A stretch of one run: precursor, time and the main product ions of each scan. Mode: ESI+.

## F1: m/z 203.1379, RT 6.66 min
74.0440,100
111.9903,13
113.0421,11
133.1759,11
140.1158,21
147.1714,15
155.0393,84
157.0176,9
161.1052,19
161.9811,17
170.1236,8
175.1420,32
185.1438,43
186.0577,10

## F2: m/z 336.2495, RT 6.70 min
169.1393,4
252.1419,20
278.0329,7
300.2256,4
308.2225,10
318.1701,100
319.2565,14

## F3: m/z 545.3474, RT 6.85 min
295.3267,58
353.4168,86
367.3176,43
369.3535,57
376.3148,60
407.3023,58
413.3481,46
429.4105,100
471.4250,99
485.4188,100
487.4396,46
526.5120,35
527.5272,76
536.8095,33

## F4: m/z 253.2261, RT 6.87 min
113.0610,5
123.0867,6
175.1091,5
177.0734,5
193.0556,15
195.0865,10
197.1485,6
207.1516,10
210.9817,16
217.1475,22
218.1532,7
225.1817,24
235.1457,100
236.1999,20

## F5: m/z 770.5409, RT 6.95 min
458.3895,19
486.3783,36
531.4055,100
585.7642,20
665.1107,21
673.3246,37
685.1927,19
710.5484,32
726.6406,25
735.3909,22
748.9781,19
752.4770,84
753.6078,47
762.0682,21

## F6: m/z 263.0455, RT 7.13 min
112.9981,11
123.1432,9
141.0148,9
149.0005,93
175.1281,8
177.1656,18
189.0761,44
201.1264,14
217.1060,25
227.1045,7
230.1997,9
235.1422,55
244.2231,8
245.1830,100

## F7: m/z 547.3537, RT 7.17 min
171.1243,28
172.1103,16
376.2919,73
457.4351,11
470.1317,7
471.3568,9
487.3240,100
488.3483,10
489.4180,21
504.5177,7
516.3733,8
525.0991,14
529.4960,42
530.4242,11

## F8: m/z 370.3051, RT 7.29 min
123.1162,10
155.1876,4
260.0583,6
264.1877,6
275.9334,4
297.1672,9
332.2192,9
334.2352,100

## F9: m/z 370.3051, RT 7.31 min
195.0212,5
310.3381,11
312.3253,9
329.1300,10
332.3050,6
334.2947,100
335.2739,8
352.2632,36
353.3237,12

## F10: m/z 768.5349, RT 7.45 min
292.1180,6
376.3246,58
393.2578,91
457.5113,5
485.3206,14
487.3080,8
627.5342,7
666.5153,5
670.7305,13
707.7562,5
731.4196,5
733.6109,9
750.4713,28
751.5972,100

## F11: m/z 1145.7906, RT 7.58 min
624.3325,64
837.7850,73
913.2789,72
945.3641,50
978.5563,54
979.2164,62
1039.7449,48
1055.5157,77
1065.1775,100
1085.6403,95
1095.6438,81
1099.2023,66
1109.4896,69
1118.9298,72

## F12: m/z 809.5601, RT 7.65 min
208.0608,12
237.0424,6
432.2775,17
433.3134,15
434.3119,100
531.4044,11
532.2714,10
603.6409,11
624.6385,6
712.8187,5
723.6459,6
788.0125,6
791.4670,13
792.5319,10

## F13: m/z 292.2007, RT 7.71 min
155.9902,4
170.1386,8
177.0704,4
180.1820,6
184.0631,4
194.1644,5
209.0623,23
210.0434,8
239.2031,8
257.1735,24
274.1830,45
275.1669,100

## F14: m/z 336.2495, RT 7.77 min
252.2235,14
318.2366,100
319.2668,5

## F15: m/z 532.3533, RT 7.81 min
431.2291,24
487.2799,100

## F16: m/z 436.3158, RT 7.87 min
167.1196,4
335.2175,4
337.2884,7
363.3161,6
376.3387,23
377.2955,100
378.2440,33
391.1167,10
393.2146,4
417.7071,5
418.3528,36
419.3385,23

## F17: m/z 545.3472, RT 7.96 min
170.0385,62
318.2400,14
355.2554,12
376.4284,100
377.2625,16
429.3305,15
469.3965,15
471.4610,18
485.3627,83
487.0505,17
489.2947,13
527.4409,35
528.5085,19
529.3483,9

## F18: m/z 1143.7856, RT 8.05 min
560.0792,48
567.0967,37
634.7580,61
752.1839,36
972.5626,100
984.4495,49
1055.1198,60
1056.9636,55
1086.1326,74
1089.2848,41
1099.7218,76
1108.3905,62
1124.3938,98
1126.4753,45

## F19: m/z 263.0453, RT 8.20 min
141.0113,30
148.9822,10
189.1314,5
193.1213,5
203.1067,6
205.1019,5
207.1617,5
217.1794,12
227.2119,6
230.1611,27
231.1591,8
244.2054,9
245.1619,100
246.1848,5

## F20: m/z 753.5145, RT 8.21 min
376.2591,57
377.2618,100
378.2650,60

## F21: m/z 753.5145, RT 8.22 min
376.3089,57
377.2961,100
378.2877,58

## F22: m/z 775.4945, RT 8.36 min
398.2408,56
399.2437,100
400.2464,56

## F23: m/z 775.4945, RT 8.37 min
398.2695,56
399.2816,100
400.2839,58

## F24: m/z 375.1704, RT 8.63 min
293.2300,10
302.2361,5
319.1670,100
358.3090,9

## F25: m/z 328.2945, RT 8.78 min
98.9838,36
105.0328,50
106.0368,31
123.1081,19
149.0596,48
179.1036,96
180.1076,100
195.0365,22
205.0861,54
206.0880,91
230.7838,19
240.1641,32
310.1533,46
310.2726,21

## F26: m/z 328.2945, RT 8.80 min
180.1086,13
199.1155,9
205.1996,24
206.1783,28
209.0735,11
239.2956,11
240.2794,12
251.0095,19
252.1139,23
253.0982,38
292.2777,26
293.3357,15
310.2131,95
311.2176,100

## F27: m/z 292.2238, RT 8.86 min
156.0844,5
166.0862,5
170.0774,4
239.2044,7
257.2145,21
274.2415,36
275.2293,100

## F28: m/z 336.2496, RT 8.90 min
224.0734,7
252.1627,9
274.3245,4
278.2197,5
300.2590,6
301.2962,6
308.2609,4
318.1860,100
319.2554,18

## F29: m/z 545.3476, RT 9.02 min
197.1541,19
355.3204,21
413.4396,59
432.3224,19
460.3106,18
469.3715,27
471.5125,35
484.7421,26
485.4438,100
487.3398,76
510.3088,21
513.5123,17
527.3342,94
528.4586,41

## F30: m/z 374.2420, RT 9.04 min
314.1436,1
336.2478,1
355.2470,1
357.1400,1
374.2416,100

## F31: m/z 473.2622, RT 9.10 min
374.3803,9
409.3259,25
410.3759,8
413.1148,25
414.4892,14
415.2884,31
417.4005,14
427.4315,7
437.4123,20
438.3855,8
454.3400,10
455.3736,71
456.3059,100
464.9709,8

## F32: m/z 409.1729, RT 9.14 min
205.0737,10
255.1399,9
309.2773,11
327.2536,16
336.1524,16
349.2421,23
373.4082,21
374.3752,21
377.3912,10
381.3642,14
390.2885,29
391.3153,100
392.3686,88
394.3807,69

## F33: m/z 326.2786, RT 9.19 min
105.0334,47
161.0980,21
162.0981,22
164.9203,43
194.1874,21
228.1801,23
249.0823,20
251.0019,22
262.2258,26
266.0057,52
266.9885,100
290.2221,49
308.2595,39
309.2038,41

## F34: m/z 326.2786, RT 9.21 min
104.9958,9
179.1188,11
205.0355,23
207.0838,9
228.1278,9
239.1159,35
249.1172,14
250.9506,27
262.2772,6
280.2623,11
281.2607,9
291.2465,15
308.2268,100
309.2227,56

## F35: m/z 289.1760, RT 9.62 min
87.9823,21
105.9927,68
149.0775,20
167.0959,11
205.0465,11
227.1464,34
228.2009,13
229.0956,15
231.1525,14
243.1031,22
247.1725,11
261.0733,25
270.2411,11
271.1516,100

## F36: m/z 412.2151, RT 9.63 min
100.1122,2
128.9525,2
215.8175,1
292.2267,2
299.2418,1
299.2594,1
323.2157,1
328.1630,2
338.1429,1
412.2171,100

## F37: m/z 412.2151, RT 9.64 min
292.2401,19
301.0147,22
313.3729,23
323.2770,12
338.1473,14
351.2292,50
352.2424,52
356.2053,19
376.2880,22
377.2982,25
393.2945,22
394.2607,75
395.3530,100
403.3622,17

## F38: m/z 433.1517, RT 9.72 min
159.0359,4
215.1445,13
223.0568,11
245.0066,14
279.1067,32
321.0511,38
335.2463,13
377.1252,100

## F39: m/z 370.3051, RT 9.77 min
194.9774,31
270.2089,7
295.1865,9
307.2109,7
310.3112,20
311.0706,16
313.1973,8
314.2133,22
317.2610,8
328.9651,100
334.3083,26
335.2491,19
352.3903,79
353.1879,59

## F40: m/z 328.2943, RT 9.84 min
105.0331,75
106.0365,39
129.0701,9
149.0596,96
150.0628,68
171.0433,20
172.0475,16
196.9277,7
206.0895,8
249.0899,40
250.0940,100
292.2230,17
310.1466,12
310.2670,8

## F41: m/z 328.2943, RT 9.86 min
105.0854,19
148.9877,35
150.1016,29
206.1224,17
208.1742,12
249.1110,8
250.1712,19
251.1000,10
252.0637,8
253.0472,19
256.2061,20
292.2117,29
310.2483,100
311.2138,59

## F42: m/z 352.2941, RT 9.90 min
165.1426,15
166.0684,40
180.0345,17
194.0514,100
195.1250,42
210.0522,24
224.0570,20
238.1881,27
270.3305,17
292.1010,14
316.2436,26
317.3635,15
334.2943,75
335.3049,51

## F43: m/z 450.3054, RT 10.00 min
390.2918,5
392.3137,100
393.2189,7
394.0915,23
414.3748,5
432.4142,25
433.3585,13

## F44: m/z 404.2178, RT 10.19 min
233.1703,9
306.2536,9
318.3615,9
319.2980,15
332.2503,23
341.3183,9
359.2255,9
367.4067,9
368.2877,11
369.2671,11
376.2901,13
386.3650,100
387.3263,45
395.8838,14

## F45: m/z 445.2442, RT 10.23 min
277.1548,8
341.1706,5
360.2351,4
361.0755,4
363.1588,5
381.3968,5
385.1016,7
399.4630,8
427.3158,45
429.2226,100

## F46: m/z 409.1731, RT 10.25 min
187.0980,7
237.1484,6
307.2270,6
310.3656,7
311.2772,5
321.3149,9
349.3786,24
351.3235,10
357.3002,8
363.2376,15
373.3646,5
390.3141,12
391.3825,100
392.3703,52

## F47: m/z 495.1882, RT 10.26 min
127.0154,9
179.0465,9
181.0258,28
195.0412,8
209.0570,7
227.0467,4
283.1087,18
313.1195,51
369.1821,86
383.0649,5
439.1273,100
495.1898,78

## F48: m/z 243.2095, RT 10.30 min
121.1241,15
131.0694,29
133.1033,15
135.0764,15
145.0433,29
147.0677,31
159.1030,48
161.0787,31
173.0852,100
175.0828,16
187.1281,81
201.1111,38
215.1536,35
225.1162,21

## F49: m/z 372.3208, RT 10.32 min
269.0710,10
282.3287,9
299.2256,28
300.2563,81
309.2477,9
315.2269,8
316.1895,36
327.2876,10
330.1768,9
336.3822,34
337.3525,9
354.3097,100
355.2590,35
356.2169,18

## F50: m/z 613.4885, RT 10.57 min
318.3129,100
356.2207,35
357.1206,43
358.1399,26
421.3997,19
427.3028,25
537.3731,28
553.4442,49
555.4983,21
577.4243,29
578.4347,24
591.6984,19
595.4323,89
596.4684,54

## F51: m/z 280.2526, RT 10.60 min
244.2059,6
245.2057,38
262.2100,18
263.2270,100

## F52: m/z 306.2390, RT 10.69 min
222.2026,14
223.2055,11
234.2924,7
249.1989,11
250.2509,17
251.0391,8
252.2541,76
262.2189,6
264.1700,8
270.1900,15
271.1762,18
278.2319,11
288.2012,100
289.2115,88

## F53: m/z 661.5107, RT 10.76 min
474.4862,18
522.4753,100
549.5375,7
587.6454,5
643.6127,62

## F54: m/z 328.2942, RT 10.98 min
98.9838,16
105.0331,68
106.0367,24
153.0704,12
154.0735,25
205.0856,40
206.0891,60
224.0780,15
226.8851,27
233.0349,13
234.0384,27
292.2245,95
310.1516,100
326.2059,14

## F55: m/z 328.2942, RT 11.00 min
206.0526,7
208.0917,6
209.0813,100
224.1218,5
250.9167,7
253.0605,9
268.1384,6
282.2893,5
292.2353,32
293.3015,5
310.2349,50
311.2949,23

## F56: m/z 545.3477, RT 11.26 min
250.0007,17
351.3324,17
353.2196,12
360.2914,10
463.3114,12
469.4826,12
485.4808,12
487.4972,19
489.0763,18
510.5945,13
513.2825,10
526.4655,18
527.5476,99
528.3973,100

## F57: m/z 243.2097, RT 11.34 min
121.0599,15
131.0209,28
133.0485,11
135.0174,13
145.0573,35
147.0490,30
149.1373,11
159.0836,49
161.0909,42
173.0862,100
175.1575,19
187.1414,79
201.1330,40
215.1899,37

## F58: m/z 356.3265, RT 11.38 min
171.1008,9
234.1030,10
268.0692,11
270.2037,11
284.3284,22
296.3319,12
300.1930,11
313.1222,13
314.6994,14
318.3319,15
320.3354,18
321.3063,10
338.3229,100
339.3070,52

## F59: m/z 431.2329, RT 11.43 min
98.9838,13
263.0465,8
319.1088,58
375.1716,100

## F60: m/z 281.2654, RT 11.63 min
165.1421,4
184.1638,4
221.2269,4
245.2612,44
246.2505,36
263.2776,100
264.2740,87

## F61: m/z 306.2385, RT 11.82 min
222.1237,49
223.1075,20
288.2320,100
289.2349,26

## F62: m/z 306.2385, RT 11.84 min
156.0648,5
178.1874,4
221.9140,9
223.0667,16
246.2022,5
247.1388,5
251.1051,11
252.2035,100
265.0490,6
271.1664,12
278.2889,5
287.3055,6
288.1884,72
289.2773,64

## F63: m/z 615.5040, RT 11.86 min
318.2429,49
319.2814,22
320.2729,100
477.5326,6
501.4995,6
502.4777,15
504.5200,6
517.3663,6
531.3644,25
555.4673,17
557.5480,6
597.4918,31
598.4031,15
599.5414,14

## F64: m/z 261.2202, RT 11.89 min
121.0437,5
135.0092,10
147.0404,5
149.0434,12
161.0696,7
163.0767,18
173.1006,7
177.0798,9
187.1085,5
233.1649,6
243.1708,100

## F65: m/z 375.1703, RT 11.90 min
263.0467,26
319.1090,100
375.1718,99

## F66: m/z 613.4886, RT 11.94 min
318.2438,100
531.3906,12
555.5109,5
595.4082,12
596.4612,5

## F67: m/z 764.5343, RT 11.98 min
261.2189,12
278.2279,54
375.2407,8
431.2574,28
487.3300,100
579.6998,13
729.6282,5

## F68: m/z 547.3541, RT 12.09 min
295.2170,9
361.3554,7
392.3949,8
460.4102,5
462.0889,5
470.9539,11
471.5687,9
487.3552,100
488.5949,11
489.2349,11
511.2625,5
529.3837,46
530.4149,23
538.5308,7

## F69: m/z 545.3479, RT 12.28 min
181.1740,14
183.1810,12
185.0943,11
413.4280,11
417.4991,17
435.3132,11
457.4030,12
473.4765,11
478.4454,11
487.3227,22
501.4237,17
502.5306,23
527.4544,100
528.5898,27

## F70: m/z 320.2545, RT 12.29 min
263.0264,42
264.0256,100
285.2335,4
301.2141,7
302.3427,12
303.2107,10

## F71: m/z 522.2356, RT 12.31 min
337.2664,12
448.4906,11
449.1581,100
462.2784,12
466.1837,18
503.4904,8
504.4812,40
505.2271,55

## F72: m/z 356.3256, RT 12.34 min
190.1322,10
233.1913,25
234.0940,51
255.1191,7
256.1500,18
268.0600,11
269.2799,9
284.2541,14
300.2433,7
310.3037,16
318.3294,80
320.2996,13
338.3087,100
339.3815,27

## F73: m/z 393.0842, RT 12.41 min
163.0152,4
170.1410,3
207.1122,5
239.0477,4
290.1830,6
306.1810,7
307.1841,22
308.1968,80
309.2001,35
337.0234,81
374.2434,33
375.2470,20
393.0861,100

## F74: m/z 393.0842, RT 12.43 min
290.2656,5
294.3379,5
307.2504,13
308.2218,43
309.2123,19
337.0431,31
374.3008,100
375.2984,86
376.3114,56

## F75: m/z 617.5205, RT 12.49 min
319.2469,6
320.2744,100
321.2393,6
487.2830,5
519.3596,5
532.3065,17
533.2844,6
543.4465,5
545.4050,13
557.3376,5
559.2885,46
561.3762,10
599.5789,22
600.5536,16

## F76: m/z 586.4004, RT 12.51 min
194.9432,22
199.0751,35
219.1329,16
349.2458,22
387.3628,19
431.1805,14
487.2510,74
502.2957,15
504.1549,14
515.3615,15
526.3463,45
551.5332,18
568.3934,40
569.4194,100

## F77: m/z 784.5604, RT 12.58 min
207.9731,25
297.2813,19
298.3076,86
487.3336,31
577.7587,18
599.5690,28
665.3734,24
687.7318,18
697.5638,44
699.4033,28
749.4154,15
766.6001,38
767.5241,100
775.1783,19

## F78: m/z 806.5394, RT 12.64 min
320.2549,100
509.3304,35
606.7479,5
607.6515,26
621.7073,10
719.5455,7
788.8545,7

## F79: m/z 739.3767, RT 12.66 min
253.0899,51
320.1555,12
406.0919,31
442.1812,38
521.4503,23
531.4086,31
545.4992,100
609.6225,12
641.6143,17
679.4212,13
681.2564,31
704.2197,13
721.5839,36
722.5929,22

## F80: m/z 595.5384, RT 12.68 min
333.2501,8
403.2747,23
415.4273,8
481.2929,9
492.4883,11
511.2483,9
535.3362,35
536.3208,12
537.4247,8
539.2720,100
540.3179,18
552.4139,8
577.3561,47
578.3264,41

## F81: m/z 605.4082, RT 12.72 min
265.1847,13
267.2751,5
509.3676,5
546.2825,21
547.4073,100
588.3207,9

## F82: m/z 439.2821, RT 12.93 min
231.1628,7
351.3463,5
379.2601,4
393.2768,10
403.4002,7
411.3820,7
421.3111,100
422.3759,12

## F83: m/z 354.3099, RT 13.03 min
102.9927,52
175.0800,27
267.1751,5
296.2014,5
318.2267,100
336.2157,28
337.2970,18

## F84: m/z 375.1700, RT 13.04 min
263.0466,26
319.1089,98
375.1717,100

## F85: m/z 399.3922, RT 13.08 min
98.9838,14
101.0957,18
124.9997,7
143.0102,27
199.0728,100
200.2007,10
299.1611,11

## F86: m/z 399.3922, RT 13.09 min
199.0019,15
200.1665,16
299.1220,100

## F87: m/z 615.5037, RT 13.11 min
318.2656,100
319.3021,5
320.2253,23
333.1843,9
389.3492,6
416.2819,7
475.4063,24
503.4977,5
531.3030,6
555.4465,7
557.4538,8
597.6566,26
598.5755,13
600.5579,6

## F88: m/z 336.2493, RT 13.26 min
150.0547,4
165.0083,5
166.0622,5
180.0418,5
193.9589,14
206.0548,42
208.1466,17
220.0731,100
234.0921,23
276.1190,5
291.2758,9
318.2370,84
319.2916,15

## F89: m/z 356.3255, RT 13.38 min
192.7724,19
318.2404,100
336.7997,25

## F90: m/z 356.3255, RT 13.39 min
234.1480,12
237.2185,10
255.1918,12
268.1030,16
284.2826,19
287.1604,13
293.2784,13
298.3625,10
300.2744,17
313.2709,17
329.2764,12
338.3843,100
339.3153,55
341.1514,10

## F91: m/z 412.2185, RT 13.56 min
313.1673,8
355.2327,32
356.1838,100
369.2635,14

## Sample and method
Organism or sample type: Homo sapiens
Mass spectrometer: LTQ Orbitrap Velos
Preparation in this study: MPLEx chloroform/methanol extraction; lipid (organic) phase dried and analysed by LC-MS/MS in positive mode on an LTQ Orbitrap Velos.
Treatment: MERS-CoV delta35 mutant infection
Method: lipidomics, positive mode
Time: 7 hours
Material: Calu-3 2B4 cells
Dataset: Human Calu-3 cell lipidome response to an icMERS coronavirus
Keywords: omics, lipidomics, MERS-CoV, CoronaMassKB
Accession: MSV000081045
